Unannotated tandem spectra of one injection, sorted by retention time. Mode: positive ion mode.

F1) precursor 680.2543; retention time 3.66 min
{"peakList": [[337.1024, 47], [338.1071, 9], [365.1334, 100], [366.1368, 22], [367.1406, 6]]}

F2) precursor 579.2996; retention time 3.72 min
{"peakList": [[86.0897, 14], [100.0669, 8], [110.0669, 8], [116.0657, 23], [120.0780, 17], [158.0840, 8], [176.0883, 46], [177.0885, 11], [195.1059, 11], [211.1422, 8], [213.1208, 9], [253.1311, 8], [263.1328, 30], [264.1463, 8], [265.0833, 8], [265.1453, 14], [269.1856, 10], [289.1456, 12], [289.1760, 18], [290.1750, 13], [299.1141, 9], [299.1620, 9], [317.0830, 9], [317.1680, 18], [337.1022, 100], [338.1090, 17], [341.1196, 10], [364.1977, 9], [365.1367, 8], [372.1933, 8], [379.0816, 8], [398.1655, 9], [404.2006, 8], [411.0876, 8], [501.1326, 11], [577.2967, 11]]}

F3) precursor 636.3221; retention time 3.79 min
{"peakList": [[120.0761, 33], [167.0643, 12], [200.0853, 14], [218.0973, 18], [221.1270, 16], [231.1012, 13], [233.1191, 18], [236.1115, 26], [263.1389, 100], [264.1372, 27], [279.1275, 17], [293.1536, 24], [295.1625, 46], [297.1415, 23], [313.1754, 43], [323.0914, 11], [323.1599, 26], [331.1333, 11], [331.1837, 32], [337.1154, 25], [339.1183, 12], [341.1667, 29], [346.1917, 23], [349.1953, 30], [359.1757, 15], [362.2074, 12], [365.1342, 17], [377.1847, 18], [396.1876, 15], [440.2197, 35], [444.2087, 12], [470.2313, 20], [488.2393, 25], [511.2724, 13], [524.2704, 16], [555.2748, 17]]}

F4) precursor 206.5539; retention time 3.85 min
{"peakList": [[91.0496, 5], [104.0441, 7], [105.0267, 7], [118.0633, 6], [128.0441, 35], [132.0392, 13], [133.0443, 5], [137.9988, 5], [139.0527, 6], [146.0562, 100], [147.0567, 13], [153.0056, 7], [154.9017, 5], [157.0155, 5], [160.0586, 5], [160.9877, 5], [161.0461, 4], [163.0703, 5], [168.9775, 4], [190.9527, 5], [197.0881, 4], [199.0753, 10]]}

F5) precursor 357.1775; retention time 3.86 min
{"peakList": [[92.0452, 7], [96.0685, 7], [105.0295, 100], [119.0853, 6], [129.0710, 6], [132.0665, 6], [133.0966, 8], [142.0627, 6], [149.1000, 8], [161.0061, 7], [163.0691, 31], [180.0932, 7], [195.0923, 6], [196.0695, 6], [201.1359, 6], [207.0949, 9], [217.0593, 6], [226.0607, 6], [230.1447, 8], [235.1373, 12], [241.0766, 6], [261.0907, 7], [263.9940, 7], [265.3210, 6], [278.1870, 7], [295.1105, 7], [313.0039, 7], [313.2117, 8], [323.0997, 7], [339.2474, 7], [344.0312, 6], [348.1037, 6], [349.2216, 7], [355.1627, 8], [355.2547, 9], [355.2775, 8]]}

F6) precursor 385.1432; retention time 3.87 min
{"peakList": [[105.0276, 11], [110.0916, 8], [121.0597, 8], [124.0708, 12], [138.0275, 6], [138.0875, 25], [146.0622, 7], [149.0570, 10], [154.1205, 7], [166.9963, 6], [170.0558, 7], [172.0862, 8], [180.0994, 100], [180.1902, 8], [181.0987, 7], [183.0385, 8], [187.0134, 6], [194.1001, 7], [213.1589, 10], [222.0962, 6], [253.1605, 7], [259.1560, 8], [261.0896, 6], [265.0632, 6], [274.1146, 7], [282.1160, 5], [287.1174, 6], [298.1252, 10], [300.0263, 7], [313.1288, 7], [335.2239, 7], [339.1159, 7], [352.0528, 6], [355.1031, 8], [366.1848, 7], [383.2795, 6]]}

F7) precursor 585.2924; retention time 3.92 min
{"peakList": [[120.0756, 9], [125.0574, 6], [138.0516, 17], [147.0353, 6], [166.0470, 100], [171.1186, 7], [181.0990, 7], [185.0780, 7], [187.1409, 8], [208.0569, 7], [216.0959, 6], [224.1127, 6], [261.1559, 9], [263.1378, 10], [281.1695, 6], [289.1269, 8], [295.1621, 29], [301.0789, 7], [306.1175, 6], [319.1142, 9], [327.1229, 7], [337.1013, 10], [341.1714, 6], [342.0634, 6], [358.1838, 8], [362.1409, 6], [385.0533, 7], [391.1767, 7], [419.3323, 6], [451.2000, 6], [451.2302, 8], [503.5521, 6], [541.2709, 11], [567.2872, 9], [583.2514, 7], [585.2906, 28]]}

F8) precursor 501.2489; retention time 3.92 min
{"peakList": [[110.0671, 15], [116.0652, 34], [117.0450, 11], [147.0544, 9], [167.0868, 11], [202.0525, 10], [207.1168, 11], [213.0960, 10], [213.1577, 100], [214.1438, 11], [215.1346, 12], [224.0896, 11], [230.1088, 17], [241.1543, 51], [244.1010, 10], [255.1264, 10], [259.1640, 11], [263.1395, 74], [290.1801, 13], [296.1170, 19], [322.1457, 11], [324.2180, 11], [337.2061, 11], [343.6757, 11], [347.1598, 11], [348.1264, 11], [371.2128, 10], [402.2011, 9], [421.1650, 16], [439.1830, 20], [441.1882, 9], [454.2505, 11], [470.2130, 10], [482.7335, 11], [485.2974, 10], [498.2692, 11]]}

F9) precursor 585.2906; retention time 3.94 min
{"peakList": [[116.0701, 10], [122.0604, 10], [123.0392, 4], [126.0529, 13], [138.0531, 26], [147.1166, 6], [166.0466, 100], [167.0476, 12], [181.0982, 5], [187.1410, 5], [189.0532, 5], [195.0616, 5], [206.1193, 8], [217.1299, 4], [219.1019, 6], [263.1382, 15], [267.1125, 9], [277.1551, 13], [279.1300, 8], [295.1625, 19], [297.1729, 7], [308.0381, 6], [314.6940, 5], [319.0980, 6], [334.1225, 5], [335.1270, 5], [337.1032, 8], [341.1508, 5], [349.1575, 5], [407.2104, 5], [439.1318, 6], [508.1962, 5], [517.1182, 5], [541.2774, 11], [583.3279, 7], [585.2910, 29]]}

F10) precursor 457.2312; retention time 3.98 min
{"peakList": [[86.0916, 20], [87.0412, 11], [107.0443, 54], [116.0649, 13], [120.0776, 17], [122.1249, 10], [126.0887, 33], [130.0643, 17], [130.0903, 10], [142.1290, 15], [144.0998, 41], [145.1007, 16], [151.0702, 11], [158.0989, 10], [171.1134, 11], [180.0959, 17], [206.1135, 100], [207.1199, 27], [208.1478, 10], [215.0186, 18], [221.1164, 12], [231.0844, 11], [239.1582, 11], [247.0727, 11], [263.1088, 12], [292.1530, 10], [309.1771, 17], [310.1763, 15], [312.1613, 12], [316.6564, 13], [355.1276, 10], [355.1573, 10], [359.1056, 16], [374.1900, 13], [376.2208, 11], [383.1622, 10]]}

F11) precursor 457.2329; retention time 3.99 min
{"peakList": [[86.0899, 15], [105.0301, 6], [107.0453, 28], [110.0658, 7], [126.0889, 23], [127.0885, 9], [129.0619, 8], [138.0502, 6], [143.1136, 11], [144.0953, 9], [144.1236, 13], [148.0681, 7], [149.0561, 6], [173.0395, 10], [180.1069, 8], [206.0700, 6], [206.1155, 100], [207.1176, 17], [211.1060, 7], [215.0210, 10], [232.1366, 7], [233.0435, 8], [277.1552, 6], [283.1023, 11], [289.0853, 6], [291.1736, 6], [292.1571, 17], [297.1218, 7], [301.1472, 6], [309.1737, 30], [334.6655, 6], [337.1350, 6], [337.1619, 9], [354.1427, 7], [392.1103, 7], [436.1505, 6]]}

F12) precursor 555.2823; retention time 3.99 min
{"peakList": [[116.0649, 15], [134.0543, 7], [136.0363, 100], [137.0405, 13], [172.0313, 7], [177.1594, 8], [183.0432, 10], [190.0579, 7], [201.1399, 7], [221.1210, 10], [222.1301, 9], [224.1675, 9], [237.0946, 8], [240.1974, 7], [249.1177, 7], [257.0614, 8], [263.1350, 8], [265.1546, 13], [266.1805, 11], [269.1619, 8], [271.1213, 9], [282.0916, 8], [292.2220, 8], [297.1387, 8], [301.1735, 9], [337.0996, 26], [338.0950, 8], [340.1860, 12], [359.1318, 10], [422.1827, 7], [437.2025, 7], [445.2345, 9], [480.6982, 8], [511.2662, 13], [553.2609, 8], [555.2852, 25]]}

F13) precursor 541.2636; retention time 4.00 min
{"peakList": [[79.0475, 9], [108.0414, 9], [122.0539, 16], [144.0967, 15], [147.0748, 9], [155.1157, 11], [162.0457, 9], [167.0757, 13], [168.0680, 11], [180.0984, 18], [186.0948, 9], [201.0699, 18], [216.0425, 13], [216.0756, 9], [216.1009, 12], [229.1517, 13], [235.1452, 10], [243.1150, 9], [251.1367, 100], [252.1357, 20], [252.1781, 15], [257.0197, 11], [265.1088, 9], [273.1176, 13], [281.1158, 9], [294.2235, 14], [306.1065, 11], [312.1251, 12], [324.1046, 11], [337.1020, 19], [376.2213, 19], [398.2002, 14], [435.2407, 12], [443.1850, 10], [444.2195, 9], [541.2630, 17]]}

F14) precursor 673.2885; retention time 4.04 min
{"peakList": [[104.0607, 9], [105.0312, 9], [149.0558, 35], [163.0717, 100], [164.0744, 23], [165.0522, 12], [180.0963, 23], [188.0644, 13], [215.1354, 8], [237.1640, 12], [285.0810, 9], [301.1431, 10], [315.1180, 11], [316.1625, 8], [323.1214, 9], [333.1715, 9], [337.0942, 18], [343.1544, 19], [344.1696, 48], [345.1548, 11], [345.1928, 8], [351.0784, 8], [356.2823, 9], [365.1331, 23], [366.1462, 14], [367.0746, 8], [448.1391, 8], [469.2493, 12], [512.2485, 11], [517.2192, 11], [529.7391, 9], [548.2186, 9], [549.1799, 9], [657.2339, 9], [670.3148, 9], [673.2834, 60]]}

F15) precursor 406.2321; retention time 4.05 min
{"peakList": [[84.0419, 5], [84.0742, 8], [85.0804, 5], [86.0914, 13], [100.0699, 23], [101.0670, 12], [107.0445, 11], [109.0606, 7], [112.1075, 52], [113.1095, 5], [120.0803, 9], [124.1064, 7], [125.1108, 7], [126.1246, 10], [128.0904, 6], [130.0822, 6], [133.0595, 5], [142.0735, 5], [142.1170, 14], [147.0962, 7], [152.1037, 7], [156.0747, 5], [157.0980, 6], [168.1359, 7], [169.1315, 65], [170.1317, 16], [177.1476, 5], [196.1305, 7], [213.1162, 6], [213.1564, 100], [233.0089, 5], [252.9997, 6], [261.0936, 5], [306.1706, 7], [387.0728, 5], [387.1463, 5]]}

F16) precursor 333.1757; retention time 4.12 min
{"peakList": [[105.0286, 67], [106.0329, 5], [107.0439, 13], [145.0583, 5], [149.0563, 100], [150.0598, 7], [169.0587, 5], [173.0567, 16], [178.0744, 10], [179.0825, 11], [182.0703, 11], [183.0763, 10], [193.0974, 7], [196.0862, 5], [197.0920, 6], [202.0764, 4], [203.0838, 9], [206.0682, 5], [207.0760, 19], [210.0636, 13], [211.0711, 17], [212.0755, 5], [221.0940, 25], [222.0967, 7], [225.0876, 47], [226.0910, 16], [231.0768, 10], [239.1106, 6], [249.0877, 40], [250.0932, 13], [253.0873, 9], [259.0742, 7], [267.0992, 36], [268.1002, 11], [271.0921, 7], [277.0814, 12]]}

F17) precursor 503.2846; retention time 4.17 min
{"peakList": [[95.0803, 3], [112.1060, 14], [116.0667, 20], [120.0771, 12], [145.1007, 4], [160.0838, 4], [163.0694, 3], [165.0820, 3], [169.1304, 17], [197.1243, 4], [213.1555, 100], [214.1586, 8], [215.0813, 4], [215.1140, 3], [223.1033, 4], [229.1136, 5], [241.1509, 28], [242.1570, 7], [261.0602, 3], [263.1350, 22], [269.8899, 3], [279.1260, 3], [285.1295, 3], [295.1628, 4], [301.1439, 3], [305.1852, 5], [360.2288, 4], [398.2025, 4], [484.3599, 5], [500.2311, 5]]}

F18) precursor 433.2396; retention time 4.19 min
{"peakList": [[115.0698, 7], [138.0553, 9], [138.0921, 7], [146.0559, 10], [159.0803, 9], [161.0935, 8], [162.0884, 8], [169.0946, 8], [173.0338, 8], [173.1317, 10], [185.1265, 10], [197.8379, 7], [204.0727, 8], [210.0422, 7], [212.0701, 8], [213.0380, 8], [243.1337, 7], [249.0699, 7], [249.1807, 8], [255.1148, 7], [264.1285, 8], [265.1490, 15], [282.0929, 8], [285.0631, 8], [285.1546, 9], [290.0785, 7], [299.1245, 8], [337.2199, 10], [361.2173, 100], [362.2137, 13], [377.1556, 8], [379.2739, 7], [381.1635, 7], [414.1306, 9], [417.2162, 7], [433.2366, 91]]}

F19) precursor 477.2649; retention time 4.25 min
{"peakList": [[95.0816, 9], [120.0781, 28], [130.0792, 9], [131.0216, 9], [145.0597, 11], [162.0882, 10], [174.0494, 9], [181.0551, 9], [181.1048, 12], [188.1482, 9], [190.0500, 9], [195.0974, 9], [197.1230, 9], [211.1409, 13], [217.0782, 14], [238.1066, 10], [239.0491, 9], [239.1692, 10], [262.0890, 11], [263.1862, 9], [265.1531, 10], [282.1183, 9], [286.1263, 11], [291.1060, 14], [308.0933, 10], [329.1448, 10], [365.2100, 10], [405.2463, 100], [406.2479, 23], [407.2583, 10], [410.2422, 9], [418.1909, 9], [419.2595, 10], [430.2245, 9], [433.2437, 9], [477.2684, 82]]}

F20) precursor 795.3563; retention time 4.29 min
{"peakList": [[116.0661, 4], [191.0925, 4], [213.1115, 4], [219.1000, 4], [220.1310, 10], [237.1530, 7], [263.1323, 6], [293.2040, 4], [295.0613, 11], [301.1148, 8], [339.1518, 4], [365.1323, 4], [369.2213, 5], [374.1983, 4], [375.1398, 4], [394.1228, 11], [411.1509, 27], [412.1596, 5], [441.2110, 5], [449.1787, 6], [449.2157, 4], [471.2271, 4], [477.2697, 6], [484.2412, 13], [529.7578, 5], [531.2131, 16], [532.2135, 14], [559.2035, 100], [560.2094, 39], [561.2112, 6], [588.1638, 4], [616.1602, 4], [640.2316, 4], [703.1229, 4], [773.8742, 4], [795.3499, 8]]}

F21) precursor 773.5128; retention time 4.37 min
{"peakList": [[188.1354, 3], [226.1100, 3], [290.1186, 3], [319.1897, 3], [319.2368, 3], [339.2178, 3], [347.1266, 3], [361.1682, 3], [365.1397, 4], [385.2400, 3], [388.2224, 3], [394.1625, 4], [395.2374, 3], [407.2244, 3], [410.2787, 3], [427.1886, 4], [431.2076, 4], [433.1667, 7], [439.1729, 3], [462.1725, 3], [463.1803, 33], [464.1852, 4], [497.2323, 3], [517.1393, 3], [527.6124, 3], [531.1509, 3], [546.2909, 3], [596.3781, 3], [611.2832, 4], [656.3986, 3], [659.2191, 4], [674.6594, 3], [688.1381, 3], [688.2668, 3], [690.3159, 4], [773.5088, 100]]}

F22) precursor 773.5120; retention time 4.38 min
{"peakList": [[86.0928, 8], [89.0518, 6], [116.0619, 12], [157.0965, 8], [237.1552, 8], [263.1351, 8], [270.1810, 7], [277.0398, 6], [310.2209, 6], [311.2170, 6], [319.1468, 6], [327.1941, 7], [339.1954, 10], [341.1857, 8], [345.1808, 6], [355.0721, 7], [357.2076, 8], [365.1354, 9], [371.2218, 8], [381.2507, 9], [387.1318, 7], [428.2827, 11], [430.2277, 8], [437.1704, 9], [439.2175, 9], [440.2446, 12], [461.1518, 6], [461.3852, 8], [463.1783, 100], [464.1909, 15], [479.0582, 6], [610.4016, 7], [638.3729, 8], [656.3969, 16], [658.2299, 6], [773.5143, 85]]}

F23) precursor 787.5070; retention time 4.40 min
{"peakList": [[111.0527, 6], [143.0800, 6], [157.0929, 6], [167.0723, 6], [190.0479, 6], [193.1020, 6], [235.0745, 6], [242.1192, 6], [251.1113, 9], [282.1750, 6], [293.2093, 6], [318.2333, 6], [337.0780, 6], [364.1796, 6], [365.1331, 7], [366.1393, 6], [407.2192, 7], [413.2415, 7], [417.1648, 6], [426.7871, 6], [439.1755, 7], [450.1319, 7], [463.1825, 9], [474.1028, 6], [483.1969, 6], [496.3242, 6], [500.6838, 7], [513.7767, 6], [527.1807, 6], [590.1298, 6], [608.7790, 7], [629.4131, 6], [685.2274, 6], [785.2623, 6], [785.3250, 9], [787.5027, 100]]}

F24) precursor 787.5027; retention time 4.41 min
{"peakList": [[125.0205, 6], [127.0334, 5], [179.0757, 6], [239.1487, 6], [242.1441, 7], [248.1304, 6], [265.1619, 5], [281.1145, 5], [306.1513, 6], [325.1420, 6], [337.0989, 9], [347.1449, 6], [365.1310, 8], [373.1273, 7], [374.1341, 7], [376.1148, 7], [381.2080, 6], [420.1742, 5], [422.1016, 6], [437.2320, 8], [445.2327, 14], [452.1602, 6], [456.3339, 6], [463.2057, 12], [470.2768, 5], [475.2574, 6], [486.0621, 6], [507.0697, 8], [535.1597, 8], [556.1285, 5], [596.2120, 6], [600.1630, 6], [678.3094, 6], [726.3051, 5], [755.3221, 6], [787.5051, 100]]}

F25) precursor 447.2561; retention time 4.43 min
{"peakList": [[91.0493, 9], [123.0416, 9], [124.0722, 24], [138.1295, 8], [145.1001, 8], [147.1180, 18], [148.0426, 8], [149.0550, 25], [161.1282, 9], [165.0894, 10], [193.0659, 10], [195.1134, 10], [215.0856, 8], [227.0913, 9], [231.1488, 9], [233.0923, 13], [245.1465, 8], [257.1071, 9], [260.1258, 10], [261.1206, 8], [281.1372, 9], [285.0094, 11], [285.1026, 8], [311.0963, 12], [319.2207, 8], [321.1638, 8], [341.1665, 9], [341.9144, 8], [375.2333, 100], [376.2339, 24], [381.0019, 8], [427.3057, 8], [431.1258, 8], [431.2180, 8], [445.2326, 10], [447.2570, 40]]}

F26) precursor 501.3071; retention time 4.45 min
{"peakList": [[95.0437, 7], [116.0620, 11], [122.0566, 7], [124.0708, 8], [126.0886, 7], [132.0817, 7], [134.0934, 21], [137.0623, 6], [138.0466, 6], [140.0985, 7], [142.0826, 11], [150.0545, 10], [169.0958, 7], [183.1164, 7], [192.0993, 13], [193.1080, 8], [199.1061, 7], [217.1677, 28], [218.1708, 14], [245.1628, 100], [246.1625, 12], [256.0383, 10], [265.1241, 10], [273.1553, 44], [274.1663, 10], [285.0539, 7], [307.2371, 7], [337.2524, 8], [343.1518, 7], [365.1769, 8], [378.2794, 8], [386.1541, 8], [435.2969, 8], [440.0991, 6], [498.3153, 14], [499.3555, 8]]}

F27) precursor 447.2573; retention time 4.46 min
{"peakList": [[85.0237, 7], [86.9846, 10], [98.0582, 10], [99.0778, 8], [137.0550, 7], [138.1209, 8], [145.0941, 8], [147.0477, 10], [160.9886, 9], [163.0555, 7], [190.1133, 9], [192.0611, 8], [194.0587, 8], [217.0788, 9], [242.0793, 8], [257.1925, 10], [261.1236, 9], [263.0762, 9], [294.1133, 8], [313.1481, 9], [314.2114, 9], [329.1004, 8], [331.0428, 8], [361.1780, 10], [375.2351, 100], [376.2396, 14], [377.2367, 9], [377.2639, 7], [379.1584, 9], [387.1304, 7], [389.1313, 7], [411.2174, 9], [428.2253, 8], [445.2367, 8], [445.2833, 10], [447.2533, 67]]}

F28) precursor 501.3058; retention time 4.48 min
{"peakList": [[85.0611, 3], [86.0936, 4], [98.0906, 36], [99.0935, 4], [105.0696, 4], [116.0652, 22], [120.0944, 3], [132.0767, 16], [134.0922, 25], [167.0675, 3], [177.0551, 4], [200.9892, 3], [211.1741, 3], [212.2141, 3], [217.1671, 88], [228.0504, 4], [229.1533, 10], [245.1622, 100], [246.1674, 14], [256.0410, 4], [259.0992, 4], [273.1558, 52], [274.1600, 4], [317.1176, 3], [330.2519, 3], [341.1838, 3], [479.2438, 3], [498.2759, 4], [499.3036, 3]]}

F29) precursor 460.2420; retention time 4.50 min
{"peakList": [[95.0792, 10], [102.0549, 11], [103.0321, 6], [103.0506, 13], [105.0628, 6], [109.0623, 7], [116.0666, 26], [120.0756, 100], [121.0804, 19], [149.0558, 6], [156.0775, 6], [167.1025, 6], [170.1145, 34], [181.0699, 6], [188.0464, 7], [192.0518, 6], [198.1055, 8], [218.0858, 6], [228.0459, 22], [233.0258, 7], [240.0592, 6], [243.1175, 7], [251.1211, 7], [251.1435, 7], [255.1193, 7], [261.1109, 11], [263.1367, 11], [263.1685, 6], [269.1608, 8], [292.1350, 6], [307.0941, 11], [324.2265, 6], [369.6836, 7], [382.1264, 7], [399.0760, 9], [418.2057, 6]]}

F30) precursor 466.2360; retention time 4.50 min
{"peakList": [[86.1004, 10], [112.0719, 16], [113.0660, 12], [124.1083, 18], [126.1219, 14], [146.0531, 22], [149.0915, 8], [151.0704, 10], [152.0692, 15], [153.1370, 8], [156.0736, 9], [161.1265, 13], [164.0713, 15], [169.1308, 36], [181.1307, 57], [209.1288, 10], [212.1257, 9], [219.1897, 8], [225.1558, 100], [226.1617, 25], [228.0483, 8], [229.1326, 8], [246.1438, 11], [247.0802, 11], [253.1478, 8], [264.1078, 8], [264.1397, 9], [267.1058, 9], [273.1609, 15], [279.1633, 14], [297.1247, 22], [297.1689, 9], [320.1492, 10], [411.2383, 8], [447.2583, 8], [463.3019, 9]]}

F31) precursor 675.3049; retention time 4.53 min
{"peakList": [[149.0570, 23], [163.0720, 54], [164.0758, 6], [180.0982, 27], [337.1029, 48], [343.1544, 7], [345.1773, 3], [365.1331, 100], [366.1353, 6], [383.1243, 58], [384.1288, 13], [470.2643, 7], [471.2688, 4]]}

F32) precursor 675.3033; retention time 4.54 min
{"peakList": [[105.0281, 4], [149.0552, 19], [163.0715, 49], [164.0741, 5], [180.0987, 41], [337.1030, 48], [338.1097, 3], [343.1511, 4], [365.1327, 100], [366.1409, 6], [383.1254, 52], [384.1266, 16], [470.2663, 5], [471.2754, 5]]}

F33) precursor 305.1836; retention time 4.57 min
{"peakList": [[106.0612, 6], [107.0688, 8], [110.0693, 6], [111.1130, 10], [112.9887, 7], [120.0785, 23], [121.0829, 23], [122.0880, 6], [125.0347, 6], [127.0372, 8], [133.0600, 7], [133.0866, 10], [135.0772, 8], [138.0926, 7], [143.0829, 8], [149.0085, 7], [155.0593, 6], [159.0814, 6], [159.1135, 5], [161.0096, 9], [162.0831, 6], [168.0004, 7], [180.0985, 100], [181.1032, 27], [184.1137, 7], [201.1258, 7], [204.0909, 6], [213.0743, 7], [214.0269, 6], [215.0110, 8], [215.1034, 6], [218.1290, 8], [245.0901, 5], [248.0560, 6], [269.0964, 10], [303.1840, 14]]}

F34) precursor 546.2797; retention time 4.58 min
{"peakList": [[85.0163, 10], [111.0712, 11], [116.0682, 21], [120.0780, 13], [155.0825, 9], [175.1403, 9], [177.1226, 12], [179.1142, 10], [209.1268, 9], [211.1396, 9], [215.1116, 10], [233.0765, 21], [259.2065, 13], [277.1495, 9], [281.1487, 12], [302.0371, 10], [309.2452, 9], [315.1336, 10], [323.2353, 10], [337.1037, 100], [338.1069, 33], [342.1739, 9], [343.1106, 9], [346.2665, 9], [350.1314, 9], [351.0623, 11], [358.1986, 10], [385.1288, 13], [387.1596, 9], [410.1057, 9], [419.2449, 10], [464.3113, 13], [500.2831, 10], [543.2867, 12], [544.3287, 12], [546.2878, 20]]}

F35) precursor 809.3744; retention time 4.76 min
{"peakList": [[177.0476, 9], [211.1429, 14], [220.1327, 17], [221.1304, 16], [237.1586, 39], [238.1622, 9], [263.1340, 32], [282.0791, 11], [294.0569, 17], [311.0959, 23], [327.2231, 10], [327.2552, 9], [335.0999, 8], [337.0654, 17], [337.0998, 15], [364.0892, 8], [399.2411, 8], [401.3334, 8], [408.1399, 26], [425.1682, 70], [426.1708, 20], [441.3474, 8], [451.1786, 9], [465.1741, 9], [467.1353, 12], [496.1406, 8], [566.7492, 8], [569.2692, 10], [573.2213, 100], [574.2205, 39], [575.2493, 13], [611.7875, 8], [643.3191, 9], [805.4015, 9], [807.3625, 8], [809.3743, 61]]}

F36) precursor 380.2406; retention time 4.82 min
{"peakList": [[79.0483, 7], [81.0659, 8], [95.0783, 10], [107.0499, 15], [121.0989, 25], [135.1039, 8], [137.0545, 7], [145.0656, 7], [150.0931, 6], [158.1013, 6], [163.1138, 6], [169.0820, 6], [169.1020, 7], [171.1139, 12], [173.1265, 13], [174.1318, 6], [176.0737, 6], [196.1355, 6], [209.1046, 7], [226.0300, 7], [226.0592, 11], [226.2123, 100], [227.2106, 13], [234.0103, 7], [236.1264, 7], [239.1724, 14], [244.2235, 34], [245.2255, 6], [247.1747, 7], [250.1088, 12], [267.2136, 6], [273.0369, 8], [307.0500, 8], [337.2002, 6], [362.2280, 7], [367.8272, 6]]}

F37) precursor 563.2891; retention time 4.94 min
{"peakList": [[112.0862, 11], [116.0686, 18], [120.0779, 24], [141.0963, 9], [142.0651, 9], [144.0769, 9], [147.1140, 14], [158.0789, 14], [169.1312, 18], [181.1263, 32], [209.1275, 16], [214.1270, 9], [225.1171, 9], [225.1571, 100], [229.1346, 9], [253.1510, 80], [263.1376, 47], [264.1379, 9], [273.1637, 27], [288.1186, 9], [289.1902, 9], [297.1555, 10], [301.0635, 9], [307.1497, 9], [319.2450, 9], [337.1050, 34], [355.2656, 12], [400.2203, 10], [413.3018, 49], [414.3112, 20], [421.2373, 11], [429.2969, 19], [459.0569, 9], [481.0145, 9], [483.3219, 10], [497.0905, 15]]}

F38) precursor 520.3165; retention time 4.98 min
{"peakList": [[109.0971, 4], [337.1060, 5], [375.1930, 3], [386.2287, 3], [447.2914, 100], [448.2945, 37], [449.2931, 4], [520.3177, 45]]}

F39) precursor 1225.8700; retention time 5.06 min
{"peakList": [[355.2615, 11], [356.2588, 3], [373.2713, 36], [374.2728, 10], [391.2821, 24], [392.2850, 8], [409.2923, 15], [410.2961, 4], [817.5805, 100], [818.5836, 53], [819.5895, 15]]}

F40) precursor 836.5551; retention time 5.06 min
{"peakList": [[355.2617, 12], [356.2618, 5], [373.2713, 29], [374.2740, 9], [391.2831, 8], [426.3199, 36], [427.3214, 11], [431.2746, 100], [432.2779, 17], [449.2847, 7], [632.4087, 16], [632.9125, 13], [633.4151, 6], [836.5561, 6]]}

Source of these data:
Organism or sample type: Mus musculus
Instrument: maXis
This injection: strain: C57BL/6NHsd; material: feces
Title: Letrozole Treated Mice Fecal Metabolome
Repository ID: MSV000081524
